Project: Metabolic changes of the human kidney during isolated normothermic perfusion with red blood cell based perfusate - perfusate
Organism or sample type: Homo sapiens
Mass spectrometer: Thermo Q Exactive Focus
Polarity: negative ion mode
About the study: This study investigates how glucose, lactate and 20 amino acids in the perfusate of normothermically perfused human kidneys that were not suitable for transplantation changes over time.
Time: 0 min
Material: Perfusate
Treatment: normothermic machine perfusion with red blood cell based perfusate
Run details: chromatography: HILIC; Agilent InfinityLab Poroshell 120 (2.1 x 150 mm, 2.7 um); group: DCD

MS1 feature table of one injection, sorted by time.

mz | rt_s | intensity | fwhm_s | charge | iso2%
99.926 | 118 | 5.2e4 | 7 | - | -
157.005 | 118 | 5.2e4 | 7 | - | -
168.999 | 118 | 5.0e4 | 6 | - | -
250.054 | 118 | 4.5e4 | 5 | - | -
238.093 | 118 | 3.0e4 | 3 | - | -
156.998 | 118 | 1.2e5 | 7 | - | -
113.926 | 118 | 1.1e5 | 7 | - | -
197.060 | 118 | 6.6e4 | 6 | - | -
270.088 | 118 | 4.3e4 | 6 | - | -
143.155 | 118 | 2.7e5 | 1 | - | -
80.965 | 118 | 3.0e4 | 7 | - | -
431.197 | 119 | 5.0e4 | 6 | - | -
197.031 | 119 | 4.9e4 | 6 | - | -
217.040 | 119 | 3.5e4 | 5 | - | -
183.100 | 119 | 3.1e4 | 3 | - | -
206.163 | 119 | 3.1e4 | 10 | - | -
118.969 | 119 | 8.2e4 | 7 | - | -
88.012 | 119 | 7.9e4 | 7 | - | -
240.094 | 119 | 6.6e4 | 4 | - | -
224.077 | 119 | 5.7e4 | 7 | - | -
202.070 | 119 | 4.6e4 | 7 | - | -
214.988 | 119 | 3.5e4 | 3 | - | -
156.001 | 119 | 2.1e5 | 6 | - | -
213.964 | 119 | 1.9e5 | 7 | - | -
326.187 | 119 | 1.0e5 | 7 | - | -
204.128 | 119 | 7.9e4 | 8 | - | -
180.033 | 119 | 7.2e4 | 6 | - | -
207.012 | 119 | 5.5e4 | 5 | - | -
206.129 | 119 | 4.4e4 | 7 | - | -
249.099 | 119 | 4.1e4 | 4 | - | -
194.049 | 119 | 3.5e4 | 6 | - | -
298.156 | 119 | 3.2e4 | 6 | - | -
430.194 | 120 | 2.3e5 | 6 | - | -
266.187 | 120 | 2.2e5 | 10 | - | -
158.049 | 120 | 1.8e5 | 6 | - | -
236.096 | 120 | 1.2e5 | 6 | - | -
171.012 | 120 | 1.2e5 | 4 | - | -
215.033 | 120 | 1.2e5 | 8 | - | -
309.280 | 120 | 6.1e4 | 3 | - | -
110.976 | 120 | 5.2e4 | 7 | - | -
353.200 | 120 | 4.5e4 | 7 | - | -
252.127 | 120 | 4.2e4 | 3 | - | -
295.108 | 120 | 4.1e4 | 5 | - | -
192.034 | 120 | 3.5e4 | 5 | - | -
118.933 | 120 | 1.0e5 | 7 | - | -
305.248 | 120 | 6.7e4 | 2 | - | -
297.279 | 120 | 6.3e4 | 3 | - | -
173.990 | 120 | 3.9e4 | 6 | - | -
307.264 | 120 | 3.6e4 | 3 | - | -
163.113 | 120 | 3.0e4 | 7 | - | -
235.915 | 120 | 3.0e4 | 10 | - | -
317.225 | 120 | 2.7e5 | 3 | 1 | 34
311.295 | 120 | 2.4e5 | 3 | 1 | -
303.233 | 120 | 2.4e5 | 3 | 1 | -
377.236 | 120 | 2.2e5 | 3 | 1 | -
341.223 | 120 | 1.5e5 | 2 | 1 | -
365.267 | 120 | 1.1e5 | 3 | - | -
120.035 | 120 | 1.0e5 | 6 | - | -
309.174 | 120 | 8.2e4 | 7 | - | -
199.064 | 120 | 7.7e4 | 5 | - | -
339.326 | 120 | 7.3e4 | 3 | - | -
395.389 | 120 | 6.9e4 | 4 | - | -
233.918 | 120 | 6.3e4 | 9 | - | -
225.070 | 120 | 6.2e4 | 4 | - | -
343.266 | 120 | 5.3e4 | 2 | - | -
185.049 | 120 | 5.1e4 | 5 | - | -
381.373 | 120 | 4.9e4 | 5 | - | -
231.921 | 120 | 4.7e4 | 10 | - | -
353.342 | 120 | 4.4e4 | 2 | - | -
266.804 | 120 | 3.8e4 | 5 | - | -
267.233 | 121 | 2.7e5 | 3 | - | -
427.379 | 121 | 2.5e5 | 2 | 1 | -
315.209 | 121 | 2.2e5 | 2 | 1 | 41
297.153 | 121 | 2.0e5 | 6 | - | -
343.285 | 121 | 1.8e5 | 3 | - | -
222.080 | 121 | 1.8e5 | 7 | - | -
332.915 | 121 | 1.8e5 | 10 | - | -
375.220 | 121 | 1.5e5 | 2 | 1 | -
137.024 | 121 | 1.4e5 | 3 | - | -
367.358 | 121 | 1.1e5 | 4 | - | -
421.330 | 121 | 1.0e5 | 3 | - | -
344.286 | 121 | 8.8e4 | 2 | - | -
210.842 | 121 | 8.1e4 | 9 | - | -
449.361 | 121 | 8.1e4 | 3 | - | -
365.236 | 121 | 7.8e4 | 2 | - | -
329.270 | 121 | 7.5e4 | 3 | - | -
327.233 | 121 | 6.2e4 | 2 | - | -
146.024 | 121 | 5.9e4 | 9 | - | -
280.070 | 121 | 5.1e4 | 7 | - | -
133.992 | 121 | 4.9e4 | 4 | - | -
341.269 | 121 | 4.7e4 | 5 | - | -
135.047 | 121 | 4.1e4 | 3 | - | -
301.216 | 121 | 3.8e4 | 2 | - | -
123.021 | 121 | 3.6e4 | 7 | - | -
210.931 | 121 | 3.5e4 | 7 | - | -
313.191 | 121 | 2.3e5 | 2 | 1 | 30
146.045 | 121 | 2.2e5 | 35 | - | -
337.236 | 121 | 1.6e5 | 2 | - | -
511.474 | 121 | 1.3e5 | 2 | - | -
539.504 | 121 | 1.2e5 | 2 | - | -
97.965 | 121 | 1.2e5 | 11 | - | -
280.992 | 121 | 1.1e5 | 3 | - | -
542.319 | 121 | 1.0e5 | 1 | - | -
349.205 | 121 | 9.1e4 | 2 | - | -
315.041 | 121 | 8.2e4 | 7 | - | -
229.058 | 121 | 7.9e4 | 5 | - | -
289.194 | 121 | 7.4e4 | 3 | - | -
160.046 | 121 | 6.9e4 | 5 | - | -
285.134 | 121 | 4.7e4 | 2 | - | -
561.486 | 121 | 4.5e4 | 1 | - | -
119.976 | 121 | 4.4e4 | 7 | - | -
302.066 | 121 | 4.3e4 | 7 | - | -
150.002 | 121 | 4.0e4 | 8 | - | -
137.036 | 121 | 3.3e4 | 5 | - | -
141.923 | 121 | 3.3e4 | 11 | - | -
278.995 | 121 | 2.4e5 | 3 | - | -
349.352 | 121 | 1.7e5 | 2 | - | -
140.987 | 121 | 1.6e5 | 7 | - | -
166.023 | 121 | 1.2e5 | 9 | - | -
239.201 | 121 | 1.2e5 | 3 | - | -
174.887 | 121 | 1.1e5 | 8 | - | -
312.329 | 121 | 1.1e5 | 3 | - | -
510.611 | 121 | 1.1e5 | 2 | - | -
404.015 | 121 | 1.0e5 | 8 | - | -
179.057 | 121 | 9.6e4 | 5 | - | -
336.374 | 121 | 7.9e4 | 1 | - | -
323.189 | 121 | 7.4e4 | 1 | - | -
337.205 | 121 | 5.9e4 | 2 | - | -
76.970 | 121 | 5.1e4 | 3 | - | -
276.931 | 121 | 5.1e4 | 5 | - | -
89.970 | 121 | 5.1e4 | 4 | - | -
221.970 | 121 | 5.0e4 | 2 | - | -
176.058 | 121 | 4.9e4 | 6 | - | -
173.968 | 121 | 4.9e4 | 4 | - | -
131.957 | 121 | 4.5e4 | 7 | - | -
266.151 | 121 | 4.4e4 | 6 | - | -
217.030 | 121 | 4.0e4 | 5 | - | -
202.960 | 121 | 3.6e4 | 8 | - | -
305.225 | 121 | 3.6e4 | 2 | - | -
95.980 | 121 | 3.6e4 | 7 | - | -
187.028 | 121 | 3.5e4 | 2 | - | -
151.026 | 122 | 2.4e5 | 10 | - | -
152.883 | 122 | 2.0e5 | 9 | - | -
213.186 | 122 | 1.8e5 | 3 | - | -
313.386 | 122 | 1.8e5 | 2 | - | -
225.186 | 122 | 1.7e5 | 2 | - | -
157.087 | 122 | 1.5e5 | 3 | - | -
327.253 | 122 | 1.3e5 | 3 | - | -
289.341 | 122 | 9.9e4 | 2 | - | -
257.939 | 122 | 8.8e4 | 16 | - | -
110.899 | 122 | 7.9e4 | 9 | - | -
300.376 | 122 | 7.6e4 | 2 | - | -
152.002 | 122 | 7.1e4 | 3 | - | -
397.480 | 122 | 7.0e4 | 2 | - | -
154.881 | 122 | 6.8e4 | 9 | - | -
214.047 | 122 | 6.6e4 | 2 | - | -
173.082 | 122 | 6.6e4 | 2 | - | -
251.352 | 122 | 6.6e4 | 2 | - | -
197.958 | 122 | 6.3e4 | 2 | - | -
420.468 | 122 | 5.6e4 | 2 | - | -
99.962 | 122 | 4.6e4 | 9 | - | -
119.980 | 122 | 4.5e4 | 8 | - | -
105.019 | 122 | 4.2e4 | 9 | - | -
115.040 | 122 | 2.3e5 | 19 | - | -
150.886 | 122 | 2.2e5 | 12 | - | -
96.922 | 122 | 1.7e5 | 12 | - | -
272.063 | 122 | 1.5e5 | 8 | - | -
222.968 | 122 | 1.4e5 | 8 | - | -
326.048 | 122 | 1.0e5 | 5 | - | -
439.969 | 122 | 9.6e4 | 8 | - | -
187.097 | 122 | 9.1e4 | 3 | - | -
248.080 | 122 | 8.9e4 | 2 | - | -
208.845 | 122 | 7.2e4 | 4 | - | -
313.238 | 122 | 6.2e4 | 2 | - | -
157.976 | 122 | 6.2e4 | 17 | - | -
338.961 | 122 | 5.7e4 | 2 | - | -
280.937 | 122 | 5.7e4 | 5 | - | -
279.960 | 122 | 5.5e4 | 3 | - | -
397.332 | 122 | 5.4e4 | 5 | - | -
176.884 | 122 | 5.0e4 | 7 | - | -
74.940 | 122 | 4.5e4 | 8 | - | -
147.056 | 122 | 3.7e4 | 5 | - | -
116.004 | 122 | 2.5e5 | 10 | - | -
72.943 | 122 | 1.8e5 | 5 | - | -
185.154 | 122 | 1.4e5 | 3 | - | -
200.931 | 122 | 1.0e5 | 2 | - | -
224.007 | 122 | 9.8e4 | 3 | - | -
145.050 | 122 | 9.6e4 | 2 | - | -
437.972 | 122 | 8.3e4 | 8 | - | -
384.007 | 122 | 5.9e4 | 5 | - | -
212.839 | 122 | 5.7e4 | 2 | - | -
365.209 | 122 | 5.4e4 | 5 | - | -
299.222 | 122 | 4.4e4 | 2 | - | -
609.141 | 122 | 4.1e4 | 4 | - | -
441.967 | 122 | 3.9e4 | 2 | - | -
205.160 | 122 | 1.8e5 | 33 | - | -
140.976 | 122 | 1.8e5 | 10 | - | -
183.139 | 122 | 9.9e4 | 1 | - | -
228.963 | 122 | 7.5e4 | 3 | - | -
333.220 | 122 | 6.3e4 | 2 | - | -
198.934 | 122 | 5.9e4 | 3 | - | -
149.108 | 123 | 2.4e5 | 4 | - | -
95.025 | 123 | 1.5e5 | 2 | - | -
299.259 | 123 | 1.1e5 | 3 | - | -
269.212 | 123 | 1.1e5 | 2 | - | -
197.973 | 123 | 8.5e4 | 3 | - | -
175.124 | 123 | 7.8e4 | 1 | - | -
222.010 | 123 | 6.0e4 | 5 | - | -
171.103 | 123 | 2.4e5 | 37 | - | -
311.223 | 123 | 2.3e5 | 3 | - | -
301.238 | 123 | 1.8e5 | 5 | - | -
136.878 | 123 | 1.5e5 | 4 | - | -
213.149 | 123 | 1.2e5 | 4 | - | -
119.061 | 123 | 9.7e4 | 39 | - | -
425.363 | 123 | 9.1e4 | 8 | - | -
271.228 | 123 | 8.2e4 | 2 | - | -
233.154 | 123 | 1.8e5 | 9 | - | -
329.152 | 123 | 1.3e5 | 2 | - | -
189.140 | 124 | 1.4e5 | 21 | - | -
251.945 | 124 | 9.5e4 | 2 | - | -
596.497 | 124 | 8.9e4 | 6 | - | -
331.918 | 124 | 1.5e5 | 8 | - | -
277.202 | 124 | 1.4e5 | 3 | - | -
329.922 | 124 | 1.3e5 | 9 | - | -
138.020 | 124 | 1.1e5 | 5 | - | -
495.406 | 124 | 6.7e4 | 4 | - | -
189.113 | 125 | 2.7e5 | 5 | - | -
144.364 | 125 | 2.6e5 | 3 | - | -
141.868 | 125 | 2.6e5 | 3 | - | -
138.875 | 125 | 2.5e5 | 6 | - | -
125.097 | 125 | 1.8e5 | 4 | - | -
192.911 | 125 | 1.7e5 | 14 | - | -
141.092 | 125 | 1.4e5 | 7 | - | -
140.873 | 125 | 1.1e5 | 5 | - | -
130.096 | 125 | 7.8e4 | 5 | - | -
595.493 | 125 | 2.5e5 | 6 | - | -
329.233 | 125 | 1.6e5 | 4 | - | -
289.229 | 125 | 1.5e5 | 3 | - | -
71.013 | 125 | 1.3e5 | 3 | - | -
305.198 | 125 | 1.3e5 | 5 | - | -
244.156 | 125 | 8.4e4 | 4 | - | -
211.095 | 125 | 2.2e5 | 3 | - | -
593.478 | 125 | 1.5e5 | 4 | 1 | -
196.903 | 125 | 1.5e5 | 12 | - | -
242.176 | 125 | 1.2e5 | 9 | - | -
294.182 | 126 | 2.0e5 | 5 | - | -
319.152 | 126 | 1.1e5 | 5 | - | -
142.209 | 126 | 1.1e5 | 4 | - | -
96.986 | 126 | 8.9e4 | 24 | - | -
213.964 | 126 | 8.7e4 | 6 | - | -
313.078 | 126 | 7.9e4 | 3 | - | -
116.921 | 126 | 4.5e4 | 4 | - | -
210.842 | 126 | 8.8e4 | 5 | - | -
268.801 | 126 | 8.7e4 | 4 | - | -
130.087 | 126 | 8.6e4 | 2 | - | -
152.035 | 126 | 9.5e4 | 69 | - | -
250.145 | 126 | 6.6e4 | 2 | - | -
169.007 | 127 | 1.1e5 | 2 | - | -
164.091 | 127 | 6.7e4 | 2 | - | -
100.934 | 127 | 3.3e4 | 5 | - | -
135.093 | 127 | 5.8e4 | 61 | - | -
297.153 | 127 | 4.0e4 | 56 | - | -
125.899 | 127 | 3.7e4 | 3 | - | -
333.131 | 127 | 2.9e4 | 11 | - | -
123.902 | 128 | 1.0e5 | 21 | - | -
175.124 | 128 | 8.1e4 | 32 | - | -
127.001 | 128 | 4.7e4 | 5 | - | -
194.093 | 128 | 4.6e4 | 24 | - | -
176.058 | 128 | 6.7e4 | 5 | - | -
277.060 | 128 | 4.2e4 | 3 | - | -
154.881 | 128 | 3.5e4 | 2 | - | -
213.149 | 128 | 3.1e4 | 4 | - | -
132.923 | 129 | 4.7e4 | 17 | - | -
191.107 | 129 | 3.7e4 | 3 | - | -
101.061 | 129 | 2.1e5 | 49 | - | -
161.935 | 129 | 2.0e5 | 57 | - | -
316.890 | 129 | 1.1e5 | 26 | 1 | -
167.836 | 129 | 7.0e4 | 4 | - | -
142.926 | 130 | 3.6e4 | 4 | - | -
192.078 | 130 | 3.5e4 | 39 | - | -
315.041 | 130 | 3.2e4 | 20 | - | -
351.230 | 130 | 4.5e4 | 9 | - | -
156.005 | 130 | 4.4e4 | 26 | - | -
228.963 | 130 | 3.3e4 | 11 | - | -
142.020 | 130 | 9.0e4 | 45 | - | -
156.001 | 131 | 8.7e4 | 37 | - | -
154.881 | 131 | 4.0e4 | 13 | - | -
74.033 | 131 | 3.9e4 | 118 | - | -
201.983 | 132 | 4.5e4 | 17 | - | -
167.837 | 132 | 5.0e4 | 24 | - | -
237.916 | 133 | 9.7e4 | 23 | - | -
279.961 | 133 | 5.4e4 | 19 | - | -
156.998 | 133 | 5.3e4 | 45 | - | -
162.934 | 133 | 4.1e4 | 27 | - | -
204.942 | 134 | 5.0e4 | 27 | - | -
143.072 | 135 | 4.7e4 | 5 | - | -
247.990 | 135 | 3.2e4 | 29 | - | -
143.063 | 137 | 3.6e4 | 5 | - | -
183.934 | 137 | 3.2e4 | 18 | - | -
365.210 | 139 | 5.1e4 | 45 | - | -
116.080 | 139 | 4.8e4 | 19 | - | -
168.999 | 140 | 5.7e4 | 17 | - | -
204.976 | 140 | 3.3e4 | 12 | - | -
136.863 | 143 | 1.5e5 | 78 | - | -
197.031 | 143 | 3.2e4 | 23 | - | -
143.063 | 146 | 4.0e4 | 5 | - | -
248.080 | 150 | 3.2e4 | 14 | - | -
279.056 | 171 | 2.9e4 | 10 | - | -
151.061 | 175 | 1.2e5 | 26 | - | -
230.990 | 175 | 9.4e4 | 18 | - | -
131.071 | 177 | 1.1e5 | 91 | - | -
239.021 | 177 | 3.5e4 | 19 | - | -
170.024 | 179 | 2.3e5 | 20 | 1 | -
281.036 | 179 | 1.5e5 | 21 | 1 | -
243.062 | 179 | 5.4e4 | 23 | - | -
135.050 | 179 | 4.5e4 | 20 | - | -
216.961 | 179 | 4.5e4 | 19 | - | -
232.987 | 179 | 3.1e4 | 18 | - | -
124.991 | 179 | 3.1e4 | 31 | - | -
280.042 | 180 | 5.2e4 | 20 | - | -
172.021 | 182 | 7.6e4 | 20 | - | -
105.019 | 187 | 3.1e4 | 95 | - | -
108.902 | 189 | 6.5e4 | 125 | - | -
210.932 | 189 | 1.9e5 | 63 | - | -
174.861 | 192 | 3.9e4 | 93 | - | -
839.998 | 192 | 3.6e4 | 23 | - | -
92.025 | 193 | 5.3e4 | 25 | - | -
839.333 | 193 | 3.4e4 | 20 | - | -
200.931 | 194 | 9.6e4 | 93 | - | -
136.028 | 194 | 4.4e4 | 26 | - | -
291.209 | 194 | 4.4e4 | 87 | - | -
945.002 | 195 | 3.2e4 | 25 | - | -
136.034 | 195 | 1.6e5 | 27 | - | -
198.934 | 195 | 7.3e4 | 90 | - | -
202.928 | 195 | 5.1e4 | 91 | - | -
333.915 | 195 | 3.0e4 | 47 | - | -
837.336 | 196 | 4.2e4 | 21 | - | -
313.908 | 198 | 3.6e4 | 38 | - | -
498.325 | 198 | 5.1e4 | 6 | - | -
91.967 | 198 | 1.4e5 | 42 | - | -
314.905 | 198 | 6.3e4 | 42 | - | -
127.943 | 199 | 1.7e5 | 37 | - | -
498.990 | 199 | 4.6e4 | 7 | - | -
180.947 | 199 | 3.3e4 | 33 | - | -
500.322 | 200 | 4.9e4 | 9 | - | -
944.005 | 200 | 3.2e4 | 24 | - | -
248.979 | 201 | 1.4e5 | 28 | - | -
331.919 | 201 | 1.1e5 | 46 | - | -
464.986 | 201 | 1.1e5 | 29 | - | -
460.992 | 201 | 1.1e5 | 31 | - | -
276.931 | 201 | 1.0e5 | 47 | - | -
250.976 | 201 | 9.6e4 | 24 | - | -
327.485 | 201 | 6.3e4 | 20 | - | -
466.983 | 201 | 4.7e4 | 25 | - | -
96.988 | 201 | 3.8e4 | 23 | - | -
458.995 | 201 | 3.5e4 | 28 | - | -
171.004 | 201 | 7.0e4 | 72 | - | -
497.659 | 201 | 4.5e4 | 13 | - | -
838.667 | 201 | 3.6e4 | 24 | 3 | -
176.952 | 201 | 4.7e4 | 29 | - | -
94.990 | 202 | 1.1e5 | 43 | - | -
838.002 | 202 | 6.6e4 | 16 | - | -
222.010 | 202 | 6.0e4 | 54 | - | -
462.989 | 202 | 1.5e5 | 30 | - | -
197.958 | 202 | 1.3e5 | 39 | - | -
172.011 | 202 | 5.3e4 | 27 | - | -
837.002 | 202 | 4.2e4 | 10 | - | -
275.935 | 202 | 3.0e4 | 28 | - | -
980.669 | 202 | 3.0e4 | 13 | - | -
224.007 | 203 | 8.1e4 | 58 | - | -
836.004 | 203 | 6.2e4 | 18 | - | -
324.944 | 203 | 4.0e4 | 53 | - | -
252.973 | 203 | 3.1e4 | 29 | - | -
246.982 | 204 | 8.9e4 | 28 | - | -
355.984 | 204 | 6.7e4 | 22 | - | -
331.480 | 204 | 6.3e4 | 28 | - | -
461.990 | 204 | 4.5e4 | 7 | - | -
357.981 | 204 | 3.9e4 | 21 | - | -
281.054 | 204 | 3.3e4 | 24 | - | -
330.481 | 205 | 1.0e5 | 28 | - | -
517.989 | 205 | 3.6e4 | 23 | - | -
463.988 | 205 | 3.5e4 | 19 | - | -
236.096 | 205 | 3.2e4 | 84 | - | -
435.489 | 205 | 2.9e4 | 20 | - | -
695.996 | 205 | 2.9e4 | 24 | - | -
258.921 | 205 | 6.5e4 | 34 | - | -
305.976 | 205 | 4.0e4 | 28 | - | -
694.665 | 205 | 3.1e4 | 24 | - | -
226.005 | 205 | 4.2e4 | 43 | - | -
99.926 | 205 | 3.7e4 | 48 | - | -
354.985 | 206 | 7.1e4 | 23 | - | -
836.669 | 206 | 4.3e4 | 12 | - | -
411.982 | 206 | 3.0e4 | 20 | - | -
110.917 | 206 | 1.1e5 | 39 | - | -
167.834 | 206 | 6.5e4 | 54 | - | -
278.938 | 207 | 6.7e4 | 39 | 1 | -
329.922 | 207 | 1.2e5 | 47 | - | -
299.985 | 207 | 6.1e4 | 22 | - | -
515.992 | 207 | 4.8e4 | 19 | 1 | -
407.989 | 207 | 3.7e4 | 23 | - | -
